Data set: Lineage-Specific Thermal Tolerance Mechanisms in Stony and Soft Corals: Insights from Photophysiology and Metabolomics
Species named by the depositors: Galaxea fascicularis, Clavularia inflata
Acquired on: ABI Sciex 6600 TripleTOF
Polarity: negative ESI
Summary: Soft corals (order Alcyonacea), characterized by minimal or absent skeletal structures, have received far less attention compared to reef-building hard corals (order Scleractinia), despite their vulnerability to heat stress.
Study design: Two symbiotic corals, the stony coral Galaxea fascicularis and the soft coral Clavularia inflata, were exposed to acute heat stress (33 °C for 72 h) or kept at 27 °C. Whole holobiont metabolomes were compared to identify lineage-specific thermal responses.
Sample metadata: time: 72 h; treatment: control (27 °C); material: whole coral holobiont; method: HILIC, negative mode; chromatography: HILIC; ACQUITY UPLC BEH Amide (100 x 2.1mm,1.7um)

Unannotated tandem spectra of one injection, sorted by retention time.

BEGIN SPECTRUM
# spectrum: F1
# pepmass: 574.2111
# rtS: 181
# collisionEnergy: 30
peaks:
154.896/3
213.936/6
269.960/4
275.205/4
281.112/1
355.228/1
448.193/1
449.203/1
500.280/4
513.169/5
522.386/19
524.401/4
530.301/4
536.224/7
538.237/100
574.212/11
END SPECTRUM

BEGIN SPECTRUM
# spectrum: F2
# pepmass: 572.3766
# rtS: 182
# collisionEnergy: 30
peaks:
129.017/1
154.896/1
213.933/3
297.275/13
301.210/2
511.146/2
512.185/3
512.203/11
520.381/2
522.353/13
522.390/100
536.214/35
536.244/2
536.268/5
540.313/1
END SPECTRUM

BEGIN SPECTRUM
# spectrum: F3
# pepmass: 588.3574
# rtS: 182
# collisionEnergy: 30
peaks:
311.291/27
313.297/4
494.228/5
536.368/100
536.664/2
538.378/11
552.180/1
END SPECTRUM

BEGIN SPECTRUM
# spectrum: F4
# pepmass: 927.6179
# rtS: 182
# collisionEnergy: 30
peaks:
436.277/28
437.277/20
438.280/7
462.299/79
464.313/100
464.341/4
766.343/3
END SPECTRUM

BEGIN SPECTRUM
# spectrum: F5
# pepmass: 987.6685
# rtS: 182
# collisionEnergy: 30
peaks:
436.283/33
462.292/2
463.295/4
464.311/100
951.616/3
987.678/45
END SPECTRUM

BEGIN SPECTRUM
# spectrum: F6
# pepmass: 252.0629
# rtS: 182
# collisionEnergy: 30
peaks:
61.987/100
END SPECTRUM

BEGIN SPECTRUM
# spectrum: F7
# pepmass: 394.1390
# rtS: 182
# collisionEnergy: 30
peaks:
117.048/30
133.037/84
144.057/98
246.140/100
328.185/33
END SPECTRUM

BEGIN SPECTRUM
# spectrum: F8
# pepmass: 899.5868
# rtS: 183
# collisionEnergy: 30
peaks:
436.280/100
462.294/94
END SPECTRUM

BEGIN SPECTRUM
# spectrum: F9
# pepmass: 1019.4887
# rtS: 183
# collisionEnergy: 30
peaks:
436.291/5
494.253/2
496.238/3
530.315/2
960.498/3
981.443/4
981.506/16
981.547/2
983.515/33
1019.481/100
END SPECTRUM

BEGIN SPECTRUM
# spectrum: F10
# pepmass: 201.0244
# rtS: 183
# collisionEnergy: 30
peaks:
59.015/100
END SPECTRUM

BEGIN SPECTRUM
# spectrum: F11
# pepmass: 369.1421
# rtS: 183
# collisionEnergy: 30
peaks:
41.015/7
42.000/30
85.025/11
98.004/2
99.045/5
105.048/11
112.086/28
145.053/6
155.092/40
166.102/4
208.118/100
208.139/5
289.203/8
289.216/17
END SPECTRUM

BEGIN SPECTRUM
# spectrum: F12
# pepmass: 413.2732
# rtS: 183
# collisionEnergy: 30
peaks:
59.018/34
61.988/25
88.039/25
116.074/58
130.087/81
152.072/33
157.134/56
256.203/100
348.103/83
369.295/34
END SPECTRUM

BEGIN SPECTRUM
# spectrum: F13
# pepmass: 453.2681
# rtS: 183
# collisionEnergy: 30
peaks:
109.037/1
116.070/7
127.050/20
130.092/2
208.134/2
222.130/3
229.156/3
240.137/3
268.060/1
292.196/4
310.213/2
409.274/15
426.214/2
426.251/3
453.270/100
END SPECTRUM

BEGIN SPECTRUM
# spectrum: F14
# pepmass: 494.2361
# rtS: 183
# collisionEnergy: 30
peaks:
138.921/1
140.011/1
168.040/1
196.037/3
197.956/2
239.234/2
275.197/1
297.270/2
375.229/3
428.253/2
436.281/100
440.278/2
458.272/4
END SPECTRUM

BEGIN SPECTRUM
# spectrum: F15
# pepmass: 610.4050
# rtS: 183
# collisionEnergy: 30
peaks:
311.299/14
536.373/100
536.502/1
END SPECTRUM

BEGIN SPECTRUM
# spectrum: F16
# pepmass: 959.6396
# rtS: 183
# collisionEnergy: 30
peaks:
436.281/100
959.651/33
END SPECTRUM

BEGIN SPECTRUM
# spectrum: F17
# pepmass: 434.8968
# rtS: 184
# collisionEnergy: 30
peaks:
61.990/14
116.071/3
129.109/5
130.084/6
140.009/7
208.122/11
355.198/17
355.277/17
399.258/100
END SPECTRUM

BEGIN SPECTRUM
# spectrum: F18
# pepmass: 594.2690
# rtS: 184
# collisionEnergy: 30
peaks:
71.013/4
178.939/2
237.977/3
283.263/22
294.003/1
436.281/2
437.253/1
508.339/90
508.415/2
520.373/23
534.249/100
558.295/1
END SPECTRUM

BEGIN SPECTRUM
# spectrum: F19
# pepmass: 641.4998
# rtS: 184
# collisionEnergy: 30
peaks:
124.017/1
522.394/1
639.446/1
641.503/100
END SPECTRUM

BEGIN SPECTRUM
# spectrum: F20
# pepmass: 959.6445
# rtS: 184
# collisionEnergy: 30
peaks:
436.282/100
641.492/1
959.650/31
END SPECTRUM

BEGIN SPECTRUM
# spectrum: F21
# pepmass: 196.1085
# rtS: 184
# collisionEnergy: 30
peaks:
78.964/100
END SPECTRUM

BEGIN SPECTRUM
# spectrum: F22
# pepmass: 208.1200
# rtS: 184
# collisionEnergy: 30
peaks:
41.016/7
41.999/100
52.021/46
112.093/68
END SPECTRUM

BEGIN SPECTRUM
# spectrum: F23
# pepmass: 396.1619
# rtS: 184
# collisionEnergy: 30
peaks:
59.014/1
61.988/100
144.042/2
208.127/5
274.157/3
275.941/1
360.156/8
END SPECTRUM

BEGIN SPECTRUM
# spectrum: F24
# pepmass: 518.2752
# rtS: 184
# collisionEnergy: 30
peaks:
140.004/2
162.965/2
196.038/2
222.006/9
239.236/2
252.141/3
278.029/4
280.115/3
436.282/100
466.321/10
468.337/3
518.271/42
END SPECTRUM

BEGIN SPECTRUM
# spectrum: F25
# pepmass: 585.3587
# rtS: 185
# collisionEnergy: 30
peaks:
61.989/8
125.001/2
152.995/1
180.017/2
181.021/2
224.071/4
283.262/31
284.270/13
285.275/4
286.270/4
437.272/1
438.264/17
448.294/6
463.282/5
464.284/9
493.301/2
508.343/100
509.337/8
509.349/4
510.351/7
511.349/35
523.353/3
END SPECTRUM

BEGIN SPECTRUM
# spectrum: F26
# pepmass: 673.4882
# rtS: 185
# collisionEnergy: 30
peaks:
140.011/2
671.349/1
673.492/100
END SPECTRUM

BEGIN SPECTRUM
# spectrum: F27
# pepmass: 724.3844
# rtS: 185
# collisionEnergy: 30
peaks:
59.015/3
201.025/100
229.003/10
324.082/2
545.267/8
590.304/2
590.329/34
613.330/1
642.513/13
664.482/1
673.471/7
673.493/20
END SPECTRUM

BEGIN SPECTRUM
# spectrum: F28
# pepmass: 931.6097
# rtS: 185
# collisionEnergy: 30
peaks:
434.911/1
436.282/100
436.329/1
895.551/3
931.613/17
END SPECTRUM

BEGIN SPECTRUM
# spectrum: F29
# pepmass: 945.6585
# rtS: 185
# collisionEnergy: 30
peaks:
436.279/100
945.664/17
END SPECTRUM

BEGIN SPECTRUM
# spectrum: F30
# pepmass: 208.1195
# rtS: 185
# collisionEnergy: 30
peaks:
41.012/23
41.998/100
52.018/49
112.089/34
END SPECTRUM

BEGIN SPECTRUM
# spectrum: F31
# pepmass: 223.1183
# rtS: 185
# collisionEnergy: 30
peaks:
59.014/100
123.088/34
END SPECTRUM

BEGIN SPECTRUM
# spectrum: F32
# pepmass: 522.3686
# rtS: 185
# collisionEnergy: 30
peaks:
78.956/12
140.012/3
196.035/12
224.063/4
283.262/100
325.316/50
437.289/72
464.307/30
508.346/19
END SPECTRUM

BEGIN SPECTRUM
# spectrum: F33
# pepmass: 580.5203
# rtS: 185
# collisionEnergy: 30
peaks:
71.014/5
281.247/22
494.360/100
506.322/56
520.271/2
END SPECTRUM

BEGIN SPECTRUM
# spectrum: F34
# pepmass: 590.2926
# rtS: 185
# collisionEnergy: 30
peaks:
94.926/5
281.247/3
281.265/10
494.344/5
494.372/41
504.314/17
506.316/75
510.302/7
518.271/65
530.263/100
530.292/18
END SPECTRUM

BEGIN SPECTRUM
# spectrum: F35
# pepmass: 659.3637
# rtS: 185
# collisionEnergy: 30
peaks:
283.262/10
359.215/16
437.275/27
534.229/20
615.373/100
629.367/69
END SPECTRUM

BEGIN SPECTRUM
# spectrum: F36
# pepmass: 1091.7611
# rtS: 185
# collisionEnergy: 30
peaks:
494.357/33
508.330/36
522.393/7
554.344/27
568.399/67
581.344/9
582.372/100
582.403/16
596.426/9
1017.697/14
1017.743/45
1091.753/19
END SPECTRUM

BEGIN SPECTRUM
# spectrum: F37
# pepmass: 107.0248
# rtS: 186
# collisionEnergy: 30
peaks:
44.997/100
END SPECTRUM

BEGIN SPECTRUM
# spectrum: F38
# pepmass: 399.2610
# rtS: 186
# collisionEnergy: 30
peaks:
59.011/16
115.087/5
116.068/15
129.100/11
129.104/5
130.088/46
152.074/6
242.187/18
355.265/26
399.257/100
END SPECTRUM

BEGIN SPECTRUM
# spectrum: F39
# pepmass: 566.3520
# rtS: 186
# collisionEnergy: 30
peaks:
71.014/4
255.232/23
480.309/56
492.344/100
END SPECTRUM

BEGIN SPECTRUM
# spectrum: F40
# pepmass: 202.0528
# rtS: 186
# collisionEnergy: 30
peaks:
59.014/100
60.018/6
END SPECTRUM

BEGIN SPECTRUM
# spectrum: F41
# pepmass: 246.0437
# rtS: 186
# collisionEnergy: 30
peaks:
42.000/100
END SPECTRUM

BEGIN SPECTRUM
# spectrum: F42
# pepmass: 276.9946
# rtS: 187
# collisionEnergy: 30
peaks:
79.956/13
80.965/12
91.018/6
94.028/3
107.992/6
117.030/7
120.996/89
135.004/44
136.990/9
149.094/3
161.019/19
164.002/5
166.018/3
173.988/3
190.015/9
190.989/3
192.027/5
202.016/14
206.012/4
219.055/6
232.025/28
250.037/100
END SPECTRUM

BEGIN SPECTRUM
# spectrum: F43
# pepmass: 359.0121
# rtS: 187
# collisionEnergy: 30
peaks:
59.014/28
83.050/3
156.980/3
161.024/6
173.012/13
173.023/3
201.021/15
201.031/8
217.004/100
272.017/37
END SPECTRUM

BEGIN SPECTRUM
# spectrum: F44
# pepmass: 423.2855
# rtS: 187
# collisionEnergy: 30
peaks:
78.960/68
423.283/100
END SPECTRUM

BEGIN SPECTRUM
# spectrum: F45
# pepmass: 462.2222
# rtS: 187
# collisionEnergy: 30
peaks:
61.988/1
129.067/5
130.089/8
140.006/2
164.070/10
166.084/4
184.106/7
196.031/6
196.038/6
202.108/3
212.068/4
233.123/2
233.135/5
265.249/12
277.117/38
339.158/4
399.250/16
462.226/100
END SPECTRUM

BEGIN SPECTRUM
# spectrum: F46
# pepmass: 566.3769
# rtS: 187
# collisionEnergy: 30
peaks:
255.231/1
480.313/5
492.344/100
END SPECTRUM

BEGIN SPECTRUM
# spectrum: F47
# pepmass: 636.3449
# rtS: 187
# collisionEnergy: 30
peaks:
59.015/9
61.990/2
127.003/1
127.050/1
141.016/100
250.026/2
281.230/4
324.069/2
466.322/3
480.307/11
491.221/7
492.340/32
492.388/1
517.259/7
562.291/22
562.310/23
562.349/7
576.335/9
576.355/1
598.364/44
600.332/5
609.350/9
END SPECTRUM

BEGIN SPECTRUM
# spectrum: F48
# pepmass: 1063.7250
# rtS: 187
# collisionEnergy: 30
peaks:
480.307/33
494.363/17
540.349/2
554.343/100
554.408/2
568.397/73
989.676/4
989.703/5
1063.729/6
END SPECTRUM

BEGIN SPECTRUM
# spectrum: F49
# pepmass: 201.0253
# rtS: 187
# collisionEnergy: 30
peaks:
59.014/100
END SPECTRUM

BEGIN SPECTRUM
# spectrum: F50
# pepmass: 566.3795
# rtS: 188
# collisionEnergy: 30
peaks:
480.306/1
492.343/100
END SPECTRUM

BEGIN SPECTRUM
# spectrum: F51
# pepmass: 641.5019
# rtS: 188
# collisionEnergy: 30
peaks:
124.016/2
641.500/100
END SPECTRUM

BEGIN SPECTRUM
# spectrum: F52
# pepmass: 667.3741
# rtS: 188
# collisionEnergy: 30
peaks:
312.157/1
494.362/1
495.355/2
587.278/38
610.322/1
610.342/2
610.363/8
622.360/3
631.310/9
637.349/1
640.366/100
641.508/33
667.373/64
END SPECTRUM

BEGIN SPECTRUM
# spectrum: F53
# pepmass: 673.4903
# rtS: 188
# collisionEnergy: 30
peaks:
140.010/2
671.354/1
673.490/100
END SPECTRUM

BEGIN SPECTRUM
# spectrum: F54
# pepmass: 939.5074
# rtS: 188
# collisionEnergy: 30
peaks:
179.054/2
403.261/1
615.303/5
641.288/1
641.329/3
667.298/1
667.341/6
671.327/2
673.468/1
673.495/13
673.538/2
701.411/2
707.372/4
715.348/2
845.430/1
863.450/12
878.659/2
881.473/94
903.471/7
903.502/5
921.496/100
939.521/26
END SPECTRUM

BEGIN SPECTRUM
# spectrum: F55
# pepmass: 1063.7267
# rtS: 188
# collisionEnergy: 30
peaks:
480.302/25
480.348/1
494.353/19
495.278/1
552.575/1
554.342/100
554.638/1
568.394/64
582.381/1
921.493/1
989.677/5
1063.725/16
END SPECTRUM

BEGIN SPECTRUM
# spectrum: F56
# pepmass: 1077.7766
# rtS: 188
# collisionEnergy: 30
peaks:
480.307/1
494.360/30
554.337/4
568.394/100
582.374/1
1003.747/5
END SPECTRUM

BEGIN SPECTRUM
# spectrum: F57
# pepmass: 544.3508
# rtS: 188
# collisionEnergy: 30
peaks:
405.274/2
466.328/27
492.336/3
494.360/100
END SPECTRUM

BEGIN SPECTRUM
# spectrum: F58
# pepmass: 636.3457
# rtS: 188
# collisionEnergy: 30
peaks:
59.014/2
141.015/27
255.233/22
343.228/2
397.245/2
409.238/1
480.313/100
494.354/1
516.236/2
562.278/3
562.310/13
562.352/1
576.344/5
577.243/1
598.364/4
598.413/4
600.384/2
END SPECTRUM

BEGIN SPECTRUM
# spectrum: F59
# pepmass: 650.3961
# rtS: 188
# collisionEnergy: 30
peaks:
59.014/5
141.016/100
143.069/4
480.308/5
492.338/7
525.242/4
531.289/8
562.301/6
576.352/33
END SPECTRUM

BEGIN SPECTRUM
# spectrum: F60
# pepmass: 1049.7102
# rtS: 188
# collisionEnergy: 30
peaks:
255.229/1
466.324/29
480.307/30
494.361/28
540.367/70
541.360/2
554.347/100
566.592/2
568.399/82
568.444/1
902.617/2
975.667/5
975.716/13
1049.696/8
END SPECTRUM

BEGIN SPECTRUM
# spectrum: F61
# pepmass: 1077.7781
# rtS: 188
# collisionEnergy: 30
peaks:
494.360/22
554.340/4
567.391/2
568.397/100
1003.657/1
1003.729/2
1003.755/2
1074.338/1
1077.787/6
END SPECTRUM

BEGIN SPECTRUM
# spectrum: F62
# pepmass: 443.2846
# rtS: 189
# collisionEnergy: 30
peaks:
103.047/1
117.067/3
129.104/8
130.086/15
194.110/9
208.138/1
228.165/2
256.205/15
312.182/9
312.262/2
342.230/4
355.267/23
381.283/8
399.257/100
399.280/2
413.230/22
413.276/17
425.266/6
443.284/33
END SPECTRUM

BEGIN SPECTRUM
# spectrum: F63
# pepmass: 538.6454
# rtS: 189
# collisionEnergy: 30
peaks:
253.217/1
255.229/4
255.252/5
256.238/13
464.315/100
466.330/5
END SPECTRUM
